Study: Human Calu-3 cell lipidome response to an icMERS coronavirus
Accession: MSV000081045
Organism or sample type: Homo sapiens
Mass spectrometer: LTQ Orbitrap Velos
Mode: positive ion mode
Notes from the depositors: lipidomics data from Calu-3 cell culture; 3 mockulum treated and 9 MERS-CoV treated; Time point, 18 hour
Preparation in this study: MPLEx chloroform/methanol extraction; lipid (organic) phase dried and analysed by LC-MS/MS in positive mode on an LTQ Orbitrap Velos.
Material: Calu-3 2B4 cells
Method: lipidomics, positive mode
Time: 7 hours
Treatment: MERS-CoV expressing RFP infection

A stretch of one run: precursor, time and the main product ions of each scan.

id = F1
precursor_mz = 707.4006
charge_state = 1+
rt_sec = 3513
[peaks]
184.0113/153
322.0519/401
333.3766/295
351.3806/999
371.1521/22
439.3006/33
566.6624/41
583.6714/23
587.5934/53
609.7095/116
688.8141/32
690.3106/588

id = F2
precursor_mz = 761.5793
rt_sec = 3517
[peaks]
183.9874/999
184.9869/79
294.2816/334
295.2961/97
296.3172/39
320.2936/22
636.7429/21

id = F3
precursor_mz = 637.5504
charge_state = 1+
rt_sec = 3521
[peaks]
185.1401/27
211.1367/23
213.1053/23
293.3309/21
305.3359/75
307.3478/999
311.3733/62
313.3328/21
331.3222/20
581.3751/332
601.7475/32
619.6485/277

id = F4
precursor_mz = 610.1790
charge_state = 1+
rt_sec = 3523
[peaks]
147.0654/57
149.0446/129
221.0840/328
239.0945/78
266.9985/138
281.0506/221
285.0091/179
299.0609/115
326.9649/32
344.9758/30
355.0689/999
400.9835/158
415.0358/101
418.9940/38
489.0547/23

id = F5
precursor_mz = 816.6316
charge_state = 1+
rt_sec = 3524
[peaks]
184.0185/999
184.9762/250
185.9630/83
369.2628/27
693.6808/35
757.5983/157
773.5730/74

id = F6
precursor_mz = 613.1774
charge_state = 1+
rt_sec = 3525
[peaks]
147.0652/366
149.0444/830
150.0434/229
151.0410/250
221.0837/943
222.0843/644
223.0802/559
224.0812/186
239.0943/230
240.0945/147
241.0910/133
266.9982/543
267.9983/501
268.9952/584
269.9958/258
281.0502/506
282.0509/519
283.0473/513
284.0479/310
285.0087/684
286.0091/640
287.0060/754
288.0060/329
299.0606/250
300.0611/286
301.0580/279
302.0583/167
328.9619/136
355.0686/432
356.0693/781
357.0665/999
358.0669/865
401.9827/270
402.9810/512
403.9814/606
421.9920/139

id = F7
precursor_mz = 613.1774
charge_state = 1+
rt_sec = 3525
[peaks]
221.0553/43
222.0440/27
223.0422/27
281.0668/36
282.0483/28
283.0468/39
355.1411/490
356.1358/578
357.0773/999
358.0418/457
371.1073/23
372.1217/29
373.1165/58
374.1025/23
579.1682/51
580.1700/49
595.0502/41
596.1370/28

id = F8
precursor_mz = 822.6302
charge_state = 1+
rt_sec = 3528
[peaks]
184.0332/999
681.7070/176
762.7457/22
763.6550/38

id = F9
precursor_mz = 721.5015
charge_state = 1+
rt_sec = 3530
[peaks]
184.0055/999
185.0107/185
186.0321/24
575.7261/26
580.6567/141
581.6946/94
597.6099/49
598.6839/21
663.5607/62
704.6748/25

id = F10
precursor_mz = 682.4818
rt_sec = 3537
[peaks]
143.0074/69
177.1652/54
203.2349/69
215.1888/50
269.3217/42
274.7852/102
290.3089/56
311.3835/327
325.3740/46
338.6953/61
365.2616/41
368.3083/78
384.4450/69
396.4657/67
426.4014/62
499.5415/42
527.8441/113
535.5419/116
536.7664/42
549.5505/46
562.7120/101
584.6488/297
585.5535/53
611.7128/53
620.9395/81
624.7632/178
625.6420/58
626.5685/65
646.6040/153
647.7245/54
654.7716/40
663.7992/53
664.8744/999
665.6888/878
667.5231/60
674.4843/83

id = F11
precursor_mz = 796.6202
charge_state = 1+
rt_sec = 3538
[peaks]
184.0025/584
655.6272/999
656.2721/23
736.6365/147
737.6165/81

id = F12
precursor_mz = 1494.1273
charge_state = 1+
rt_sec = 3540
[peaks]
605.6141/781
606.6343/999
607.5965/504
734.8201/22
746.5674/447
747.5831/745
748.5297/378
788.8486/22

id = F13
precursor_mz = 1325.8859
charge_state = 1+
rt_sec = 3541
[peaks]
383.1714/22
439.2580/68
495.3509/285
551.4106/256
607.4967/332
663.5494/999
664.1741/27

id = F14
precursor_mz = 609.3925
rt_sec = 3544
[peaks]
221.0589/44
267.1120/22
281.0594/58
355.0978/999
371.1425/49
496.3909/38
497.3727/80
552.4383/225
553.4221/810
577.2226/42

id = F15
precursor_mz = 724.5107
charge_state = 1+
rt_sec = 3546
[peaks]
164.0096/31
184.1119/32
266.3262/25
361.3254/294
364.2892/999
386.3790/84
561.7052/27
577.7258/71
578.7467/46
583.7766/31
599.7097/203
600.6704/287
601.6818/40
625.6182/30
663.6661/46
664.6670/36
665.6403/59
681.5797/820
705.7437/40
706.6767/195
707.6865/29
709.4496/22

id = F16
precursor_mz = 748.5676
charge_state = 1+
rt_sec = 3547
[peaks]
184.0345/255
185.0345/49
605.6744/81
606.7388/143
607.6515/999
608.2653/27

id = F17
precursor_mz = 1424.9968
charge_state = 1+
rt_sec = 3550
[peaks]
354.3488/116
546.3746/114
575.6359/210
578.4036/120
605.8001/111
609.4462/166
627.5460/132
678.6773/270
679.5237/279
704.5670/98
714.4919/212
746.9222/87
747.9454/220
751.4985/98
752.6552/258
760.5793/96
769.6978/133
775.6794/147
783.0277/121
789.7314/250
810.7046/746
811.7401/690
823.7211/161
824.6202/93
848.3112/107
857.6135/98
881.4290/242
902.6559/99
948.2594/85
966.6050/110
1149.1075/106
1183.7301/162
1194.4230/84
1286.1528/161
1351.8939/88
1407.3613/999

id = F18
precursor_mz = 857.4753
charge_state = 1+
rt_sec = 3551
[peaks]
116.9674/225
124.9989/21
184.0725/999
185.0762/78
195.0353/616
770.4728/57

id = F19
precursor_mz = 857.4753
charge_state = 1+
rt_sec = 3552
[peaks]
184.0377/81
194.9931/999
658.7542/60
685.4316/45
716.7616/21
759.7478/25
769.3912/35
770.6668/94
797.0832/25
797.8815/100
798.7118/80
814.7838/27
838.9600/40
839.9014/88
840.7252/20

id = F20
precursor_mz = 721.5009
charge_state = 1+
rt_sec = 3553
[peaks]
184.0224/999
184.9605/165
489.7374/21
579.5096/35
580.6202/238
597.6387/54
606.7443/21
663.5956/43
703.7928/67

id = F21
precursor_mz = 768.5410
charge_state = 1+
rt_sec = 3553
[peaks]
95.0849/38
97.1006/29
109.1007/30
120.9657/510
121.1007/23
145.9973/46
146.9814/156
164.0078/905
184.0727/347
250.2519/35
265.2516/49
267.2677/23
341.3036/45
441.2363/87
443.2517/42
461.2621/38
563.5377/138
585.5207/68
605.5486/999
627.5301/976
645.5405/40
670.4733/28
709.5117/228
725.5064/164

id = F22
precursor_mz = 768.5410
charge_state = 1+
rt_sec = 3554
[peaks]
163.9898/40
184.0620/24
406.4379/52
407.4432/56
408.4346/31
588.7839/33
605.7226/41
627.7113/653
645.7308/53
670.6681/22
708.8834/60
709.7010/631
725.6500/999

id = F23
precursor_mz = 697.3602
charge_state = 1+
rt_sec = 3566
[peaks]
305.2832/198
322.3371/25
323.3120/999
340.0001/296
678.7480/51
680.2489/670

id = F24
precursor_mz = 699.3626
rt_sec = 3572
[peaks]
323.3917/974
325.3755/517
340.0764/250
341.0883/109
342.1365/175
680.5510/43
681.5809/143
682.4410/999

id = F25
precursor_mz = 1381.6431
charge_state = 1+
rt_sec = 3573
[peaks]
410.3616/117
573.6263/115
694.7021/126
708.3145/202
720.7729/168
725.6639/142
744.7516/92
771.9338/147
774.8646/63
783.7560/50
788.9390/107
789.7612/67
810.7919/185
811.7560/56
812.7449/192
813.7733/45
814.9751/999
815.7694/87
819.8268/201
843.9246/73
978.7758/78
1008.1517/44
1010.9860/121
1014.7910/181
1040.2451/148
1041.0970/120
1059.8633/118
1241.1393/225
1252.1295/70
1322.4779/267
1323.9144/161
1347.2797/123
1364.2235/195
1365.3834/251

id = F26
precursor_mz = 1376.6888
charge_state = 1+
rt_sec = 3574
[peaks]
363.2806/244
544.5302/184
585.5977/169
651.5262/257
697.8729/370
703.7249/204
714.6835/115
747.7382/108
751.6516/302
752.6821/209
769.0380/106
772.7186/428
774.5709/106
778.8087/242
810.8229/915
811.9226/297
813.6555/132
830.8800/131
844.6661/106
896.9849/177
987.5896/148
1012.8359/686
1015.8778/186
1039.1925/375
1076.3052/106
1127.0562/152
1182.5970/146
1236.1061/240
1256.5334/111
1271.8878/168
1276.9387/157
1303.6187/242
1321.2744/429
1338.3855/224
1342.1228/219
1359.0724/999

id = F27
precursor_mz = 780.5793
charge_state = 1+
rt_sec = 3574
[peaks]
295.3012/24
359.2668/23
360.2719/33
361.3546/20
363.3155/125
364.2768/61
387.3290/181
388.3309/298
389.3161/166
390.3094/167
391.4156/79
392.3333/701
393.3183/835
394.3036/348
418.3412/498
420.3824/122
421.3610/159
422.3701/73
497.3309/46
639.6252/999
721.5931/319
736.5862/62
737.5911/22
761.6251/155
762.6581/313

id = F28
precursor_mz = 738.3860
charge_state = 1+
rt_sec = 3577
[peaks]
163.9191/26
184.0656/22
294.2865/103
295.3034/91
361.3409/22
378.3102/83
400.2974/59
414.3785/27
441.3645/20
575.6605/29
597.7297/34
615.6981/42
640.5596/39
679.6449/39
695.5793/999
720.7476/49

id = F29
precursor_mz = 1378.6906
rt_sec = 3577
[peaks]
550.3492/225
676.7102/641
808.0273/270
810.7960/240
852.7986/999
988.4700/568
1013.9373/123
1014.7126/238
1051.5281/471
1124.0817/723
1177.3055/178
1215.9587/147
1248.1729/531
1292.8870/886
1318.2985/703
1341.9312/451
1343.1495/585
1347.2494/627
1359.7974/375

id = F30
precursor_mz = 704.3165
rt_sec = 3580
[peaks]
184.0001/999
184.9512/106
339.3879/143
340.3847/190
341.2976/120
364.2860/663
365.2934/687
366.3803/431
378.3224/99
392.3015/157
563.7015/931
685.7249/282
686.6520/485

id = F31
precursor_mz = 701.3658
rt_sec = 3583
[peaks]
151.0841/32
184.1379/82
251.1477/42
280.2480/54
305.3602/52
306.2512/41
307.2530/62
311.3154/59
326.3396/46
327.3942/166
338.3521/141
342.0187/264
344.0335/79
364.3139/220
365.3401/53
381.2723/64
397.4227/39
419.5080/88
442.4343/47
445.7219/37
454.3335/46
455.6880/38
496.4477/56
552.6204/46
570.5052/49
601.7042/109
603.5691/158
628.0876/50
641.7781/90
642.5313/129
660.2335/43
666.3267/41
673.7747/50
683.0241/386
684.0477/999
684.8375/123

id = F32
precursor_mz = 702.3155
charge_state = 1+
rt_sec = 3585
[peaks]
413.3346/48
481.3533/61
496.3393/45
524.2836/46
702.3195/999

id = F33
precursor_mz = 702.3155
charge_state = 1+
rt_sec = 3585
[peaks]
183.9914/269
339.2914/185
340.3111/146
364.2869/999
365.2878/583
684.6077/104
685.6205/363

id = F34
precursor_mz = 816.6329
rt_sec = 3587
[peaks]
184.0128/999
184.9861/256
185.9827/109
369.2363/31
432.3934/23
631.7488/168
675.6146/24
693.4954/80
718.5733/36
757.6891/164
773.6274/78
798.6448/37

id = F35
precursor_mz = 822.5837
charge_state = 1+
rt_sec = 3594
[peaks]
183.9922/147
681.6545/999
682.2750/29
762.6677/101
763.6658/84

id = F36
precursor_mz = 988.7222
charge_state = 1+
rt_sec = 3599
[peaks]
412.2919/138
425.9943/82
428.2103/89
493.5738/71
632.3580/83
646.7793/68
750.9107/85
756.5949/81
824.6696/338
825.8815/392
826.7655/640
827.5506/79
832.9161/89
845.6609/67
869.9001/95
888.7176/64
892.8224/123
893.9553/63
901.0561/63
903.6169/197
913.1020/118
928.8506/166
929.7846/164
943.8064/118
953.1227/220
960.6896/63
970.9058/999
971.6091/317

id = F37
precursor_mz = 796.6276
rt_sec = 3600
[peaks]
183.9877/275
615.7015/29
655.6093/999
656.2139/21
736.6412/148
737.6093/121
752.6165/29
796.6269/43

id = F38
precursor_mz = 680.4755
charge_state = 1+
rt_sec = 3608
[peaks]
265.2270/31
297.3353/51
309.1581/30
343.0608/38
409.7866/31
423.6614/48
441.3269/38
454.2846/64
486.4162/49
493.3488/35
508.4604/58
510.7037/49
534.3843/82
535.6486/39
539.6527/60
557.6007/33
565.6229/38
568.5217/69
583.6156/82
590.7286/63
598.6877/42
603.5357/48
606.6978/127
620.7284/187
621.6381/94
622.6611/92
623.6120/71
624.5745/323
636.5807/44
638.8240/31
644.6533/89
645.6277/102
648.9209/34
662.5717/999
663.6409/643
672.2695/68

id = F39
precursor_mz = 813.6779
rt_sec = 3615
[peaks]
184.0007/999
184.9278/36
207.9366/154
208.9335/20
605.7067/44
606.6788/132
627.6821/98
628.6378/638
629.6193/63
630.6092/24
714.7493/44
715.7026/104
725.7349/33
726.6256/116
752.6964/60
753.7141/522
754.6637/183
755.7606/46
771.6899/34
794.7877/27
795.8054/97

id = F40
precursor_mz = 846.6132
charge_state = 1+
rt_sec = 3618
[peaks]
124.9993/27
146.9812/125
184.0726/999
399.1867/67
641.5834/59
661.6088/41
663.5635/90
787.5548/134
